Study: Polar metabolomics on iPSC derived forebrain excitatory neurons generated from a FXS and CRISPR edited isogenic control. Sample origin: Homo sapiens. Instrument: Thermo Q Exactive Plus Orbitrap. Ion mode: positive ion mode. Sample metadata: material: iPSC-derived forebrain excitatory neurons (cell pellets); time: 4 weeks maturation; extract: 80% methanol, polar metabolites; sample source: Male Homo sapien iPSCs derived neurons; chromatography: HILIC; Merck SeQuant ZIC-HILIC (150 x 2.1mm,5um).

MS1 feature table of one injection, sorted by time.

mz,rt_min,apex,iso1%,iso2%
122.060,4.47,7.3e4,-,-
125.038,4.47,5.9e4,-,-
104.111,4.47,5.8e4,-,-
83.086,4.47,4.3e4,-,-
176.082,4.47,4.2e4,-,-
153.113,4.47,3.6e4,-,-
144.077,4.47,3.6e4,-,-
252.159,4.47,3.6e4,-,-
200.164,4.47,3.5e4,-,-
140.118,4.47,3.0e4,-,-
183.077,4.49,6.3e4,-,-
150.103,4.52,1.6e5,-,-
222.085,4.52,5.9e4,-,-
164.107,4.52,5.6e4,-,-
135.092,4.52,5.2e4,-,-
201.089,4.52,5.2e4,-,-
122.071,4.54,3.6e5,-,-
136.087,4.54,3.5e5,-,-
109.076,4.54,2.6e5,-,-
148.087,4.54,1.9e5,-,-
138.103,4.54,1.6e5,-,-
126.055,4.54,1.1e5,-,-
193.108,4.54,1.0e5,-,-
84.056,4.54,9.1e4,-,-
220.127,4.54,8.2e4,-,-
153.077,4.54,8.1e4,-,-
142.097,4.54,7.4e4,-,-
195.113,4.54,6.5e4,-,-
173.082,4.54,6.1e4,-,-
238.180,4.54,4.9e4,-,-
278.247,4.54,4.3e4,-,-
163.086,4.54,4.2e4,-,-
388.342,4.54,4.1e4,-,-
335.196,4.54,3.7e4,-,-
166.134,4.54,3.3e4,-,-
134.118,4.56,3.1e5,-,-
154.086,4.56,2.9e5,-,-
175.098,4.56,1.5e5,-,-
164.082,4.56,1.4e5,-,-
144.927,4.56,9.6e4,-,-
178.109,4.56,7.9e4,-,-
167.154,4.56,5.0e4,-,-
203.184,4.56,3.7e4,-,-
184.097,4.59,2.7e5,-,-
179.064,4.59,1.6e5,-,-
264.082,4.59,1.4e5,-,-
305.124,4.59,1.1e5,-,-
405.199,4.59,1.0e5,-,-
191.093,4.59,9.4e4,-,-
238.107,4.59,5.6e4,-,-
244.118,4.59,5.1e4,-,-
163.075,4.59,5.0e4,-,-
200.079,4.59,3.9e4,-,-
250.093,4.59,3.9e4,-,-
208.170,4.59,3.8e4,-,-
139.061,4.59,3.3e4,-,-
160.097,4.61,1.7e5,-,-
118.091,4.61,1.1e5,-,-
227.085,4.61,8.9e4,-,-
221.115,4.61,7.4e4,-,-
96.056,4.61,6.8e4,-,-
156.981,4.61,5.3e4,-,-
182.118,4.61,5.1e4,-,-
112.095,4.61,5.0e4,-,-
151.061,4.61,4.8e4,-,-
112.040,4.61,4.4e4,-,-
100.087,4.61,4.2e4,-,-
143.154,4.64,2.7e5,-,-
70.066,4.64,2.2e5,-,-
238.144,4.64,8.1e4,-,-
102.067,4.64,7.1e4,-,-
158.986,4.64,6.8e4,-,-
131.126,4.64,5.9e4,-,-
191.085,4.64,5.0e4,-,-
132.089,4.64,4.3e4,-,-
85.040,4.64,3.7e4,-,-
154.050,4.64,3.3e4,-,-
90.055,4.66,1.5e5,-,-
220.109,4.66,7.8e4,-,-
141.051,4.66,5.8e4,-,-
153.102,4.68,1.1e5,-,-
187.144,4.68,4.8e4,-,-
183.088,4.68,4.5e4,-,-
109.101,4.68,4.4e4,-,-
176.107,4.68,4.2e4,-,-
258.074,4.68,3.8e4,-,-
212.103,4.71,4.1e5,-,-
245.095,4.71,3.7e5,13,-
99.056,4.71,3.4e5,-,-
220.040,4.71,1.8e5,-,-
118.082,4.71,1.2e5,-,-
118.083,4.71,9.1e4,-,-
194.067,4.71,6.4e4,-,-
186.185,4.71,5.0e4,-,-
218.103,4.71,4.8e4,-,-
105.066,4.71,3.9e4,-,-
125.082,4.73,2.1e5,-,-
138.055,4.73,1.1e5,-,-
136.048,4.73,8.7e4,-,-
197.103,4.73,5.9e4,-,-
149.074,4.73,4.4e4,-,-
137.059,4.73,4.0e4,-,-
208.181,4.73,3.2e4,-,-
258.170,4.76,1.5e5,-,-
156.138,4.76,5.3e4,-,-
198.124,4.78,6.2e4,-,-
353.207,4.78,5.7e4,-,-
171.076,4.78,4.3e4,-,-
139.988,4.81,9.1e4,-,-
113.082,4.81,5.5e4,-,-
215.139,4.83,8.5e4,-,-
267.077,4.83,7.3e4,-,-
227.103,4.83,6.1e4,-,-
175.144,4.83,5.9e4,-,-
115.050,4.85,1.0e5,-,-
150.066,4.85,9.1e4,-,-
310.249,4.85,9.0e4,-,-
165.102,4.85,6.4e4,-,-
173.128,4.85,6.2e4,-,-
194.104,4.85,5.7e4,-,-
192.077,4.85,5.5e4,-,-
104.037,4.85,4.5e4,-,-
157.061,4.85,4.0e4,-,-
116.107,4.88,1.3e5,-,-
232.118,4.88,9.8e4,-,-
237.087,4.88,9.2e4,-,-
206.117,4.88,8.2e4,-,-
236.164,4.88,7.6e4,-,-
133.076,4.88,7.6e4,-,-
234.149,4.88,6.5e4,-,-
196.097,4.88,6.5e4,-,-
178.072,4.88,4.8e4,-,-
86.061,4.90,4.1e5,-,-
734.569,4.90,2.9e5,50,-
760.584,4.90,1.6e5,-,-
126.091,4.90,1.6e5,-,-
261.121,4.90,1.4e5,-,-
345.087,4.90,1.3e5,-,-
788.614,4.90,9.4e4,-,-
166.076,4.93,2.5e5,-,-
102.047,4.93,2.1e5,-,-
212.104,4.93,1.8e5,-,-
94.066,4.93,1.5e5,-,-
166.105,4.93,1.4e5,-,-
155.081,4.93,1.1e5,-,-
169.133,4.93,1.0e5,-,-
99.075,4.93,1.0e5,-,-
188.093,4.93,9.3e4,-,-
166.071,4.93,8.9e4,-,-
153.066,4.93,8.8e4,-,-
182.092,4.93,7.4e4,-,-
270.108,4.93,6.0e4,-,-
226.107,4.93,6.0e4,-,-
170.129,4.93,5.9e4,-,-
91.095,4.93,5.7e4,-,-
187.144,4.93,5.6e4,-,-
194.092,4.93,5.6e4,-,-
394.160,4.93,5.5e4,-,-
266.102,4.93,4.9e4,-,-
122.060,4.93,4.8e4,-,-
167.083,4.95,4.1e5,-,-
421.137,4.95,2.4e5,-,-
117.102,4.95,2.1e5,-,-
146.118,4.95,2.1e5,-,-
148.076,4.95,1.6e5,-,-
123.067,4.95,1.4e5,-,-
200.184,4.95,1.1e5,-,-
762.598,4.95,9.2e4,-,-
518.213,4.95,8.7e4,-,-
220.097,4.95,8.6e4,-,-
176.093,4.95,8.1e4,-,-
185.128,4.95,7.3e4,-,-
175.119,4.95,7.1e4,-,-
215.094,4.95,7.0e4,-,-
171.145,4.95,6.7e4,-,-
207.124,4.95,5.9e4,-,-
161.107,4.95,5.3e4,-,-
132.066,4.95,4.5e4,-,-
182.085,4.97,3.2e5,20,-
188.068,4.97,3.0e5,-,-
207.113,4.97,2.8e5,-,-
193.095,4.97,2.5e5,-,-
241.154,4.97,1.8e5,-,-
404.218,4.97,1.6e5,-,-
154.053,4.97,1.6e5,-,-
195.088,4.97,1.5e5,-,-
119.073,4.97,1.5e5,-,-
204.066,4.97,1.4e5,-,-
212.084,4.97,1.3e5,-,-
158.081,4.97,1.0e5,-,-
548.296,4.97,1.0e5,-,-
204.102,4.97,9.7e4,-,-
333.147,4.97,8.9e4,-,-
584.172,4.97,8.7e4,-,-
387.084,4.97,8.6e4,-,-
222.149,4.97,6.7e4,-,-
141.077,4.97,6.6e4,-,-
227.139,4.97,6.5e4,-,-
461.138,4.97,5.7e4,-,-
183.113,4.97,5.3e4,-,-
140.107,4.97,5.3e4,-,-
142.086,5.00,1.9e5,-,-
214.099,5.00,1.5e5,-,-
369.112,5.00,1.4e5,-,-
229.155,5.00,1.1e5,-,-
143.118,5.00,1.1e5,-,-
98.080,5.00,8.6e4,-,-
172.112,5.00,7.9e4,-,-
161.082,5.00,6.7e4,-,-
133.097,5.00,6.4e4,-,-
169.142,5.00,5.6e4,-,-
244.063,5.00,5.6e4,-,-
137.107,5.00,4.9e4,-,-
397.111,5.02,2.6e5,-,-
166.108,5.02,1.2e5,-,-
120.095,5.02,1.2e5,-,-
212.105,5.02,1.2e5,-,-
166.155,5.02,9.6e4,-,-
120.091,5.02,7.7e4,-,-
276.144,5.02,7.2e4,-,-
162.091,5.02,7.2e4,-,-
75.056,5.02,7.0e4,-,-
540.195,5.02,6.6e4,-,-
184.108,5.02,5.6e4,-,-
147.080,5.02,4.8e4,-,-
163.098,5.05,2.7e5,-,-
105.070,5.05,2.0e5,-,-
145.084,5.05,1.6e5,-,-
93.070,5.05,1.2e5,-,-
182.081,5.05,1.2e5,-,-
192.102,5.05,1.2e5,-,-
391.093,5.05,1.1e5,-,-
418.112,5.05,8.9e4,-,-
423.182,5.05,8.1e4,-,-
257.148,5.05,8.0e4,-,-
120.066,5.05,7.9e4,-,-
119.049,5.05,6.2e4,-,-
132.081,5.05,6.2e4,-,-
92.058,5.05,6.0e4,-,-
105.074,5.05,6.0e4,-,-
786.599,5.05,5.3e4,-,-
209.103,5.05,5.0e4,-,-
128.090,5.05,4.8e4,-,-
137.082,5.07,2.6e5,-,-
136.076,5.07,2.0e5,-,-
280.121,5.07,1.6e5,-,-
268.133,5.07,1.4e5,-,-
118.091,5.07,1.2e5,-,-
178.086,5.07,9.6e4,-,-
230.046,5.07,9.3e4,-,-
249.159,5.07,9.1e4,-,-
150.091,5.07,8.8e4,-,-
213.160,5.07,8.0e4,-,-
166.123,5.07,8.0e4,-,-
135.067,5.07,7.5e4,-,-
254.175,5.07,5.7e4,-,-
124.112,5.07,5.4e4,-,-
152.107,5.07,5.2e4,-,-
154.050,5.07,4.8e4,-,-
264.196,5.07,4.7e4,-,-
176.082,5.07,4.4e4,-,-
224.114,5.07,3.9e4,-,-
232.040,5.09,2.0e5,-,-
216.066,5.09,1.9e5,-,-
148.097,5.09,1.3e5,-,-
212.087,5.09,1.0e5,-,-
137.071,5.09,9.6e4,-,-
325.191,5.09,9.1e4,-,-
222.087,5.09,6.9e4,-,-
205.108,5.09,5.8e4,-,-
111.067,5.09,5.8e4,-,-
126.066,5.12,3.2e5,-,-
139.098,5.12,2.1e5,-,-
277.114,5.12,1.3e5,-,-
114.055,5.12,1.2e5,-,-
240.142,5.12,8.1e4,-,-
294.154,5.12,8.0e4,-,-
245.059,5.12,5.5e4,-,-
110.097,5.12,5.2e4,-,-
196.133,5.12,5.0e4,-,-
177.139,5.12,4.7e4,-,-
196.108,5.12,4.6e4,-,-
221.186,5.12,4.3e4,-,-
250.093,5.12,3.5e4,-,-
126.103,5.14,1.3e5,-,-
470.143,5.14,8.6e4,-,-
103.087,5.14,6.9e4,-,-
147.055,5.14,5.8e4,-,-
223.154,5.14,5.6e4,-,-
268.104,5.14,5.1e4,-,-
209.128,5.14,4.5e4,-,-
142.061,5.14,4.4e4,-,-
214.144,5.14,4.4e4,-,-
144.113,5.14,4.3e4,-,-
330.059,5.17,3.1e5,-,-
127.050,5.17,1.5e5,-,-
100.051,5.17,9.8e4,-,-
197.103,5.17,4.0e4,-,-
250.043,5.19,1.0e5,-,-
144.927,5.19,8.0e4,-,-
184.133,5.19,4.9e4,-,-
88.113,5.22,1.0e5,-,-
158.986,5.22,8.1e4,-,-
253.121,5.22,6.0e4,-,-
158.093,5.22,4.0e4,-,-
210.196,5.22,3.7e4,-,-
140.082,5.24,3.9e5,-,-
164.093,5.24,1.4e5,-,-
208.133,5.24,1.0e5,-,-
169.108,5.24,8.4e4,-,-
121.105,5.24,5.6e4,-,-
150.055,5.24,5.5e4,-,-
214.108,5.24,5.1e4,-,-
182.048,5.24,4.9e4,-,-
116.082,5.24,4.8e4,-,-
159.092,5.24,4.0e4,-,-
118.075,5.24,3.4e4,-,-
112.051,5.26,2.0e5,-,-
212.033,5.26,7.2e4,-,-
125.038,5.26,6.4e4,-,-
167.154,5.26,6.1e4,-,-
184.181,5.26,5.6e4,-,-
159.076,5.26,5.6e4,-,-
124.041,5.26,4.8e4,-,-
198.124,5.26,4.5e4,-,-
180.088,5.26,3.8e4,-,-
173.071,5.26,3.0e4,-,-
159.028,5.29,2.7e5,-,-
89.108,5.29,8.5e4,-,-
393.297,5.29,5.3e4,-,-
259.190,5.29,4.9e4,-,-
101.116,5.29,3.7e4,-,-
170.118,5.31,4.7e4,-,-
109.101,5.31,4.5e4,-,-
129.055,5.31,4.3e4,-,-
166.975,5.31,3.5e4,-,-
90.055,5.31,3.4e4,-,-
109.040,5.31,3.1e4,-,-
179.093,5.34,1.6e5,-,-
118.082,5.34,1.2e5,-,-
262.165,5.34,1.1e5,-,-
99.067,5.34,8.4e4,-,-
171.092,5.34,6.6e4,-,-
104.104,5.34,5.8e4,-,-
140.107,5.34,4.5e4,-,-
156.138,5.34,3.6e4,-,-
192.077,5.36,3.7e4,-,-
185.071,5.38,6.0e4,-,-
137.082,5.41,2.3e5,-,-
118.091,5.41,1.2e5,-,-
176.066,5.41,9.2e4,-,-
215.081,5.41,7.0e4,-,-
213.066,5.41,6.1e4,-,-
85.040,5.41,3.2e4,-,-
277.199,5.43,2.0e5,-,-
107.967,5.43,1.6e5,-,-
174.076,5.43,1.4e5,-,-
319.054,5.43,1.1e5,-,-
428.275,5.43,8.9e4,-,-
284.197,5.43,8.1e4,-,-
404.032,5.43,7.7e4,-,-
210.124,5.43,5.9e4,-,-
201.160,5.43,5.4e4,-,-
184.003,5.43,4.9e4,-,-
118.123,5.43,4.2e4,-,-
168.149,5.46,9.6e4,-,-
221.092,5.46,9.4e4,-,-
228.098,5.46,7.6e4,-,-
165.139,5.46,6.0e4,-,-
203.223,5.46,5.0e4,-,-
82.066,5.46,4.5e4,-,-
129.139,5.48,1.4e5,-,-
368.047,5.51,1.3e5,-,-
157.988,5.51,6.1e4,-,-
472.176,5.53,3.9e5,-,-
169.097,5.53,1.0e5,-,-
113.091,5.53,7.8e4,-,-
327.206,5.55,3.7e5,-,-
145.134,5.55,3.6e5,-,-
521.169,5.55,2.7e5,-,-
149.082,5.55,2.3e5,-,-
128.082,5.55,1.9e5,-,-
157.097,5.55,1.5e5,-,-
132.121,5.55,1.2e5,-,-
267.134,5.55,1.1e5,-,-
130.050,5.55,7.8e4,-,-
84.045,5.55,6.6e4,-,-
198.123,5.58,2.0e5,-,-
168.077,5.58,1.8e5,-,-
150.077,5.58,1.7e5,-,-
146.081,5.58,1.4e5,-,-
170.092,5.58,1.1e5,-,-
165.102,5.58,7.9e4,-,-
81.045,5.60,3.7e5,-,-
154.097,5.60,3.0e5,-,-
138.066,5.62,4.1e5,-,-
111.069,5.62,2.9e5,-,-
134.071,5.65,3.3e5,-,-
153.089,5.65,1.8e5,-,-
409.174,5.65,1.5e5,-,-
